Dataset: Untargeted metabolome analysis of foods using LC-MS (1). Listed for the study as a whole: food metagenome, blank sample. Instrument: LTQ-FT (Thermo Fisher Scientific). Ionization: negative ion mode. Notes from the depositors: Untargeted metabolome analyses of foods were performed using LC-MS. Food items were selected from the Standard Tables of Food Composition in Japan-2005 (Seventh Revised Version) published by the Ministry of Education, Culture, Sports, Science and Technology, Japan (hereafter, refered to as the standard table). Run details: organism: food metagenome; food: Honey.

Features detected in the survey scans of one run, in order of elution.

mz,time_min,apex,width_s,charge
569.264,33.17,1.8e4,19,1
613.834,33.20,1.1e4,9,-
226.064,33.20,7.9e3,31,-
1381.058,33.24,6.2e3,12,-
383.142,33.28,2.3e4,21,1
507.166,33.28,1.6e4,16,1
665.247,33.28,1.3e4,12,1
613.820,33.28,1.0e4,16,-
665.172,33.28,7.7e3,16,1
552.440,33.28,7.1e3,12,-
507.091,33.28,6.9e3,16,-
503.198,33.32,3.3e4,14,1
545.192,33.32,1.3e4,21,1
707.240,33.32,6.2e3,24,1
510.156,33.36,7.0e3,14,-
613.807,33.40,1.3e4,22,-
1381.007,33.40,7.1e3,31,-
552.425,33.44,8.1e3,31,-
397.095,33.56,8.9e3,107,-
555.223,33.56,6.4e3,149,-
394.589,33.64,7.2e3,24,-
789.157,33.68,8.8e3,19,-
541.207,33.72,2.5e4,97,1
527.228,33.72,2.3e4,19,1
613.788,33.72,1.0e4,12,-
543.177,33.72,7.1e3,21,1
552.409,33.72,6.4e3,9,-
369.152,33.72,6.1e3,21,-
401.155,33.76,6.7e3,17,-
443.188,33.80,3.8e4,14,1
365.178,33.80,2.2e4,19,1
623.247,33.80,1.3e4,14,1
542.276,33.80,1.2e4,14,-
789.170,33.80,9.8e3,80,-
424.950,33.80,7.8e3,28,-
363.117,33.80,6.6e3,19,-
613.810,33.84,1.5e4,26,-
789.183,33.84,9.8e3,21,-
483.239,33.84,9.0e3,14,-
551.191,33.88,1.2e4,19,1
690.523,33.92,1.4e4,31,-
613.799,33.92,1.3e4,36,-
552.420,33.92,8.9e3,36,-
424.943,33.92,7.6e3,14,-
1070.503,33.92,7.0e3,24,1
389.105,33.96,6.7e3,14,-
477.156,34.00,3.2e4,17,1
462.241,34.00,1.3e4,26,1
431.152,34.00,1.2e4,17,-
307.138,34.03,7.9e3,16,-
690.535,34.07,1.5e4,33,-
545.192,34.07,1.0e4,16,1
707.241,34.07,7.2e3,16,-
370.104,34.11,2.9e4,114,-
333.080,34.11,1.2e4,100,-
394.579,34.11,6.7e3,16,-
504.167,34.15,1.2e4,19,-
529.208,34.15,8.7e3,42,-
521.145,34.15,6.5e3,19,1
613.787,34.19,1.3e4,12,-
1380.962,34.19,6.7e3,14,-
690.506,34.23,1.3e4,21,-
908.456,34.23,6.2e3,26,1
511.234,34.27,1.3e4,97,-
499.140,34.31,7.3e3,28,-
552.426,34.35,6.9e3,21,-
690.528,34.39,1.2e4,19,-
305.086,34.43,1.0e4,603,1
613.804,34.43,9.3e3,19,-
789.174,34.43,7.7e3,19,-
394.595,34.43,6.4e3,19,-
557.238,34.47,4.5e4,95,1
478.235,34.47,3.7e4,21,1
690.538,34.51,9.3e3,9,-
370.104,34.55,3.0e4,97,-
613.787,34.58,1.3e4,23,-
341.106,34.58,1.3e4,45,-
411.175,34.58,6.5e3,9,-
424.932,34.58,6.2e3,21,-
394.581,34.58,6.2e3,23,-
690.511,34.62,1.4e4,38,-
363.117,34.62,1.2e4,21,-
789.148,34.62,1.0e4,31,-
552.409,34.62,9.0e3,14,-
1380.961,34.62,7.3e3,14,-
394.583,34.62,6.3e3,14,-
777.362,34.66,3.4e4,11,1
395.189,34.66,3.3e4,16,-
401.155,34.66,2.0e4,14,-
729.297,34.66,1.7e4,14,1
428.173,34.66,1.4e4,14,1
613.777,34.66,1.4e4,23,-
690.496,34.66,1.4e4,28,-
523.161,34.66,1.3e4,23,1
591.243,34.66,1.2e4,14,1
789.135,34.66,1.0e4,23,-
598.149,34.66,8.4e3,16,-
1093.337,34.66,8.1e3,16,1
552.398,34.66,8.1e3,16,-
424.926,34.66,7.2e3,12,-
